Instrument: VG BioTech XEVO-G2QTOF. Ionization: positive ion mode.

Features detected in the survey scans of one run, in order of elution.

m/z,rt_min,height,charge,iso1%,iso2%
300.895,12.85,6.0e2,-,-,-
174.957,12.85,4.7e2,-,-,-
185.987,12.85,4.3e2,-,-,-
145.929,12.85,3.4e2,-,-,-
300.898,12.85,6.4e2,-,-,-
242.891,12.85,3.8e2,-,-,-
132.533,12.86,4.2e2,-,-,-
109.521,12.86,4.1e2,-,-,-
127.972,12.86,3.7e2,-,-,-
253.910,12.86,3.2e2,-,-,-
224.991,12.86,5.6e2,-,-,-
243.888,12.86,3.3e2,-,-,-
167.999,12.86,5.6e2,-,-,-
90.497,12.86,4.7e2,-,-,-
287.888,12.86,3.6e2,-,-,-
188.978,12.86,3.5e2,-,-,-
270.890,12.87,5.8e2,-,-,-
140.953,12.87,4.7e2,-,-,-
313.909,12.87,3.6e2,-,-,-
201.977,12.87,4.4e2,-,-,-
131.969,12.87,3.4e2,-,-,-
227.985,12.87,3.4e2,-,-,-
137.965,12.87,6.1e2,-,-,-
200.997,12.87,5.0e2,-,-,-
90.003,12.88,3.7e2,-,-,-
146.974,12.88,4.3e2,-,-,-
90.502,12.88,6.5e2,-,-,-
494.811,12.88,4.0e2,-,-,-
127.965,12.88,4.8e2,-,-,-
99.015,12.88,4.0e2,-,-,-
155.972,12.88,3.2e2,-,-,-
138.996,12.88,7.4e2,-,-,-
254.919,12.88,6.7e2,-,-,-
187.958,12.88,6.3e2,-,-,-
152.996,12.88,4.3e2,-,-,-
494.817,12.88,3.2e2,-,-,-
88.512,12.89,4.6e2,-,-,-
155.994,12.89,4.3e2,-,-,-
213.888,12.89,3.9e2,-,-,-
283.916,12.89,3.3e2,-,-,-
453.789,12.89,4.2e2,-,-,-
306.894,12.89,3.2e2,-,-,-
153.982,12.90,7.1e2,-,-,-
138.997,12.90,6.7e2,-,-,-
227.989,12.90,4.6e2,-,-,-
276.897,12.90,4.3e2,-,-,-
301.890,12.90,4.0e2,-,-,-
299.915,12.90,3.2e2,-,-,-
284.908,12.90,3.2e2,-,-,-
206.437,12.90,4.3e2,-,-,-
168.487,12.90,3.3e2,-,-,-
88.510,12.90,7.5e2,-,-,-
270.889,12.90,7.4e2,-,-,-
184.967,12.90,6.1e2,-,-,-
304.894,12.90,5.8e2,-,-,-
131.535,12.90,7.2e2,-,-,-
140.953,12.90,3.9e2,-,-,-
148.473,12.91,6.6e2,-,-,-
271.892,12.91,5.7e2,-,-,-
131.931,12.91,6.9e2,-,-,-
153.012,12.91,6.6e2,-,-,-
174.956,12.91,6.2e2,-,-,-
227.983,12.91,5.5e2,-,-,-
156.990,12.91,5.3e2,-,-,-
145.986,12.91,4.4e2,-,-,-
111.970,12.91,4.4e2,-,-,-
153.985,12.91,6.0e2,-,-,-
168.000,12.91,4.9e2,-,-,-
172.995,12.91,4.1e2,-,-,-
201.007,12.91,4.1e2,-,-,-
171.151,12.91,3.2e2,-,-,-
213.891,12.91,7.0e2,-,-,-
131.972,12.91,3.2e2,-,-,-
293.858,12.91,5.2e2,-,-,-
315.887,12.91,4.6e2,-,-,-
301.894,12.92,3.9e2,-,-,-
146.977,12.92,6.0e2,-,-,-
114.966,12.92,4.5e2,-,-,-
160.964,12.92,5.7e2,-,-,-
212.884,12.92,4.8e2,-,-,-
156.993,12.92,4.1e2,-,-,-
255.920,12.92,3.3e2,-,-,-
139.470,12.92,4.3e2,-,-,-
197.934,12.92,4.3e2,-,-,-
199.975,12.93,6.3e2,-,-,-
425.761,12.93,5.3e2,-,-,-
252.922,12.93,4.8e2,-,-,-
167.982,12.93,4.0e2,-,-,-
129.957,12.93,3.7e2,-,-,-
287.884,12.93,4.8e2,-,-,-
166.986,12.93,4.4e2,-,-,-
159.983,12.93,4.6e2,-,-,-
286.907,12.93,4.4e2,-,-,-
111.968,12.93,3.3e2,-,-,-
280.917,12.93,7.4e2,-,-,-
256.893,12.93,6.4e2,-,-,-
153.984,12.93,6.1e2,-,-,-
358.812,12.93,6.2e2,-,-,-
124.958,12.93,4.5e2,-,-,-
203.971,12.93,3.9e2,-,-,-
354.839,12.94,7.4e2,-,-,-
245.855,12.94,5.0e2,-,-,-
212.881,12.94,4.8e2,-,-,-
458.738,12.94,4.7e2,-,-,-
170.981,12.94,3.9e2,-,-,-
168.488,12.94,3.3e2,-,-,-
396.738,12.94,7.0e2,-,-,-
342.812,12.94,4.2e2,-,-,-
425.766,12.94,4.5e2,-,-,-
217.861,12.94,7.0e2,-,-,-
156.991,12.94,4.0e2,-,-,-
125.962,12.94,3.8e2,-,-,-
130.010,12.94,3.5e2,-,-,-
131.963,12.94,3.3e2,-,-,-
239.894,12.94,7.4e2,-,-,-
184.962,12.94,7.4e2,-,-,-
260.888,12.94,4.0e2,-,-,-
276.900,12.95,4.1e2,-,-,-
230.894,12.95,4.0e2,-,-,-
271.892,12.95,4.7e2,-,-,-
90.004,12.95,4.7e2,-,-,-
127.457,12.95,3.5e2,-,-,-
126.956,12.95,5.2e2,-,-,-
256.898,12.95,4.9e2,-,-,-
286.881,12.95,6.7e2,-,-,-
304.897,12.95,4.8e2,-,-,-
245.857,12.95,3.6e2,-,-,-
99.512,12.95,3.6e2,-,-,-
88.509,12.96,6.4e2,-,-,-
227.984,12.96,5.1e2,-,-,-
111.971,12.96,5.0e2,-,-,-
112.519,12.96,4.2e2,-,-,-
138.987,12.96,4.1e2,-,-,-
301.889,12.96,3.5e2,-,-,-
155.975,12.96,4.6e2,-,-,-
167.999,12.96,4.2e2,-,-,-
200.991,12.96,3.5e2,-,-,-
148.960,12.96,3.5e2,-,-,-
115.966,12.96,4.3e2,-,-,-
200.994,12.96,4.1e2,-,-,-
201.010,12.96,5.6e2,-,-,-
148.471,12.96,4.5e2,-,-,-
299.912,12.96,3.7e2,-,-,-
299.917,12.97,4.1e2,-,-,-
108.962,12.97,3.6e2,-,-,-
142.992,12.97,3.5e2,-,-,-
260.875,12.97,3.4e2,-,-,-
146.975,12.97,5.2e2,-,-,-
167.985,12.97,4.4e2,-,-,-
125.472,12.97,3.7e2,-,-,-
184.960,12.97,5.4e2,-,-,-
89.941,12.97,4.2e2,-,-,-
271.887,12.97,3.3e2,-,-,-
145.957,12.97,4.1e2,-,-,-
256.893,12.97,5.2e2,-,-,-
111.968,12.97,4.7e2,-,-,-
286.885,12.97,4.1e2,-,-,-
259.889,12.98,7.0e2,-,-,-
160.965,12.98,4.9e2,-,-,-
99.514,12.98,3.9e2,-,-,-
299.887,12.98,3.9e2,-,-,-
138.995,12.98,6.2e2,-,-,-
270.887,12.98,5.6e2,-,-,-
301.892,12.98,5.3e2,-,-,-
155.992,12.98,4.4e2,-,-,-
134.478,12.98,4.0e2,-,-,-
363.788,13.00,3.5e2,-,-,-
206.936,13.00,3.3e2,-,-,-
281.388,13.00,6.2e2,-,-,-
169.999,13.00,5.9e2,-,-,-
200.990,13.00,4.0e2,-,-,-
152.995,13.00,4.0e2,-,-,-
317.354,13.00,3.3e2,-,-,-
127.972,13.01,5.8e2,-,-,-
125.966,13.01,4.4e2,-,-,-
208.422,13.01,6.9e2,-,-,-
263.866,13.01,4.2e2,-,-,-
236.939,13.01,3.4e2,-,-,-
148.473,13.01,7.0e2,-,-,-
243.890,13.01,3.5e2,-,-,-
195.995,13.01,7.4e2,-,-,-
126.960,13.01,6.9e2,-,-,-
127.458,13.01,5.8e2,-,-,-
299.912,13.01,5.2e2,-,-,-
148.974,13.01,3.6e2,-,-,-
88.510,13.01,5.0e2,-,-,-
167.983,13.01,4.7e2,-,-,-
111.525,13.01,4.3e2,-,-,-
228.935,13.01,3.9e2,-,-,-
262.856,13.02,5.2e2,-,-,-
170.976,13.02,4.6e2,-,-,-
256.893,13.02,4.5e2,-,-,-
253.912,13.02,4.3e2,-,-,-
163.941,13.02,4.3e2,-,-,-
270.890,13.02,4.7e2,-,-,-
363.795,13.02,4.2e2,-,-,-
168.484,13.02,4.9e2,-,-,-
145.985,13.02,6.2e2,-,-,-
172.957,13.02,5.1e2,-,-,-
271.899,13.02,3.4e2,-,-,-
260.874,13.02,7.4e2,-,-,-
140.996,13.02,4.8e2,-,-,-
68.992,13.02,3.6e2,-,-,-
299.917,13.02,3.4e2,-,-,-
182.960,13.03,7.5e2,-,-,-
160.962,13.03,5.8e2,-,-,-
186.983,13.03,5.8e2,-,-,-
111.968,13.03,6.1e2,-,-,-
300.896,13.03,3.2e2,-,-,-
126.957,13.03,5.7e2,-,-,-
153.012,13.03,4.6e2,-,-,-
99.015,13.03,4.2e2,-,-,-
124.958,13.03,3.4e2,-,-,-
259.890,13.03,6.7e2,-,-,-
281.386,13.03,6.5e2,2,22,-
187.956,13.03,6.3e2,-,-,-
301.895,13.04,4.1e2,-,-,-
200.994,13.04,3.9e2,-,-,-
273.893,13.04,3.5e2,-,-,-
127.966,13.04,4.1e2,-,-,-
165.985,13.04,3.6e2,-,-,-
155.974,13.04,4.1e2,-,-,-
280.386,13.04,3.2e2,-,-,-
170.470,13.05,6.1e2,-,-,-
169.998,13.05,4.0e2,-,-,-
299.915,13.05,3.8e2,-,-,-
146.974,13.05,6.0e2,-,-,-
260.872,13.05,4.9e2,-,-,-
512.832,13.05,4.1e2,-,-,-
262.859,13.05,7.4e2,-,-,-
141.984,13.05,6.7e2,-,-,-
200.991,13.05,4.2e2,-,-,-
137.965,13.05,4.1e2,-,-,-
186.982,13.05,4.0e2,-,-,-
287.891,13.06,7.0e2,-,-,-
155.990,13.06,3.5e2,-,-,-
471.801,13.07,4.1e2,-,-,-
186.985,13.07,3.8e2,-,-,-
160.966,13.07,5.1e2,-,-,-
263.866,13.07,5.0e2,-,-,-
68.992,13.07,3.4e2,-,-,-
287.894,13.08,6.4e2,-,-,-
206.434,13.08,5.9e2,-,-,-
127.968,13.08,5.4e2,-,-,-
158.004,13.08,5.0e2,-,-,-
139.987,13.08,4.5e2,-,-,-
163.939,13.08,4.4e2,-,-,-
270.889,13.08,3.4e2,-,-,-
259.890,13.08,5.2e2,-,-,-
281.388,13.09,5.0e2,-,-,-
236.941,13.09,4.1e2,-,-,-
246.865,13.09,5.6e2,-,-,-
186.984,13.09,4.6e2,-,-,-
304.892,13.09,6.7e2,-,-,-
201.008,13.09,3.9e2,-,-,-
113.019,13.09,3.2e2,-,-,-
282.911,13.09,4.9e2,-,-,-
114.965,13.09,4.4e2,-,-,-
90.006,13.09,4.4e2,-,-,-
246.860,13.09,4.2e2,-,-,-
138.996,13.09,3.3e2,-,-,-
183.992,13.10,5.7e2,-,-,-
471.802,13.10,3.4e2,-,-,-
287.888,13.10,6.8e2,-,-,-
276.893,13.10,5.0e2,-,-,-
126.957,13.10,4.7e2,-,-,-
195.996,13.10,4.6e2,-,-,-
90.509,13.11,5.3e2,-,-,-
183.986,13.11,6.3e2,-,-,-
259.887,13.11,4.8e2,-,-,-
159.952,13.11,3.8e2,-,-,-
242.888,13.11,3.4e2,-,-,-
128.969,13.11,5.9e2,-,-,-
256.890,13.11,4.2e2,-,-,-
227.986,13.11,3.4e2,-,-,-
140.994,13.11,3.6e2,-,-,-
148.976,13.11,3.3e2,-,-,-
146.976,13.12,4.1e2,-,-,-
266.884,13.12,3.9e2,-,-,-
263.869,13.12,5.3e2,-,-,-
170.470,13.12,3.5e2,-,-,-
184.963,13.12,6.5e2,-,-,-
127.455,13.13,3.2e2,-,-,-
276.899,13.13,7.0e2,-,-,-
91.505,13.13,3.2e2,-,-,-
137.965,13.13,4.2e2,-,-,-
408.792,13.13,5.5e2,-,-,-
262.858,13.13,7.1e2,-,-,-
259.890,13.13,4.9e2,-,-,-
287.891,13.14,7.1e2,1,14,-
90.506,13.14,5.5e2,-,-,-
276.896,13.14,7.1e2,-,-,-
183.988,13.14,5.1e2,-,-,-
129.954,13.15,3.5e2,-,-,-
206.439,13.15,3.4e2,-,-,-
200.972,13.15,3.2e2,-,-,-
155.004,13.15,4.2e2,-,-,-
236.941,13.15,3.3e2,-,-,-
276.895,13.16,5.5e2,-,-,-
408.788,13.17,6.1e2,-,-,-
110.523,13.17,5.2e2,-,-,-
287.888,13.17,4.9e2,-,-,-
131.967,13.17,4.4e2,-,-,-
160.965,13.17,4.3e2,-,-,-
186.980,13.17,3.6e2,-,-,-
471.794,13.18,3.5e2,-,-,-
206.434,13.18,3.7e2,-,-,-
155.003,13.18,3.2e2,-,-,-
304.895,13.18,4.5e2,-,-,-
90.507,13.19,5.1e2,-,-,-
149.959,13.19,3.3e2,-,-,-
187.957,13.19,4.0e2,-,-,-
186.981,13.19,4.1e2,-,-,-
246.862,13.19,3.8e2,-,-,-
125.965,13.19,3.4e2,-,-,-
287.891,13.20,3.6e2,-,-,-
180.991,13.20,3.2e2,-,-,-
453.784,13.20,5.5e2,-,-,-
118.943,13.20,4.2e2,-,-,-
115.966,13.20,4.1e2,-,-,-
276.898,13.20,5.2e2,-,-,-
111.970,13.20,3.4e2,-,-,-
131.969,13.21,4.7e2,-,-,-
137.966,13.21,3.9e2,-,-,-
453.790,13.21,4.1e2,1,21,-
129.957,13.21,3.3e2,-,-,-
408.788,13.22,6.0e2,-,-,-
262.857,13.22,4.5e2,-,-,-
110.522,13.22,3.7e2,-,-,-
111.984,13.23,5.2e2,-,-,-
184.962,13.23,4.2e2,-,-,-
199.989,13.24,7.1e2,-,-,-
453.785,13.24,4.6e2,-,-,-
246.866,13.24,3.8e2,-,-,-
112.019,13.25,6.3e2,-,-,-
241.888,13.26,6.3e2,-,-,-
147.971,13.26,3.9e2,-,-,-
126.973,13.26,4.1e2,-,-,-
276.896,13.27,4.7e2,-,-,-
241.886,13.27,7.2e2,-,-,-
154.968,13.27,6.9e2,-,-,-
158.005,13.27,5.3e2,-,-,-
246.858,13.28,3.2e2,-,-,-
304.891,13.28,3.4e2,-,-,-
131.930,13.29,5.1e2,-,-,-
235.871,13.29,4.5e2,-,-,-
140.996,13.29,3.8e2,-,-,-
201.010,13.29,3.4e2,-,-,-
186.983,13.29,3.3e2,-,-,-
114.970,13.29,6.8e2,-,-,-
263.866,13.30,4.1e2,-,-,-
303.887,13.30,6.1e2,-,-,-
111.970,13.30,3.5e2,-,-,-
262.859,13.30,5.2e2,-,-,-
275.890,13.32,4.5e2,-,-,-
184.961,13.32,4.4e2,-,-,-
114.967,13.33,6.8e2,-,-,-
276.895,13.33,3.7e2,-,-,-
303.885,13.33,6.0e2,-,-,-
184.966,13.33,3.5e2,-,-,-
263.865,13.33,4.2e2,-,-,-
131.969,13.33,3.3e2,-,-,-
275.891,13.33,3.2e2,-,-,-
235.871,13.34,3.8e2,-,-,-
241.885,13.34,6.7e2,-,-,-
112.019,13.34,4.5e2,-,-,-
155.003,13.34,3.3e2,-,-,-
182.964,13.35,6.0e2,-,-,-
453.785,13.35,4.3e2,-,-,-
158.003,13.35,3.7e2,-,-,-
89.940,13.36,4.3e2,-,-,-
154.987,13.36,3.8e2,-,-,-
262.859,13.36,4.9e2,-,-,-
140.996,13.36,3.3e2,-,-,-
184.966,13.37,3.3e2,-,-,-
187.961,13.37,4.6e2,-,-,-
186.982,13.37,3.8e2,-,-,-
98.512,13.38,4.0e2,-,-,-
145.951,13.38,4.0e2,-,-,-
408.785,13.38,3.6e2,-,-,-
89.508,13.38,5.8e2,-,-,-
107.950,13.39,7.5e2,-,-,-
126.973,13.39,3.6e2,-,-,-
171.995,13.39,3.8e2,-,-,-
131.932,13.39,3.2e2,-,-,-
161.969,13.39,3.8e2,-,-,-
246.861,13.39,3.3e2,-,-,-
453.787,13.40,3.7e2,-,-,-
136.949,13.40,3.2e2,-,-,-
184.961,13.41,5.1e2,-,-,-
262.859,13.41,4.7e2,-,-,-
263.867,13.41,6.2e2,-,-,-
241.883,13.41,3.4e2,-,-,-
303.883,13.42,5.3e2,-,-,-
187.962,13.42,3.8e2,-,-,-
89.508,13.42,6.0e2,-,-,-
142.957,13.42,5.5e2,-,-,-
111.986,13.42,3.2e2,-,-,-
139.988,13.43,3.7e2,-,-,-
303.886,13.43,4.7e2,-,-,-
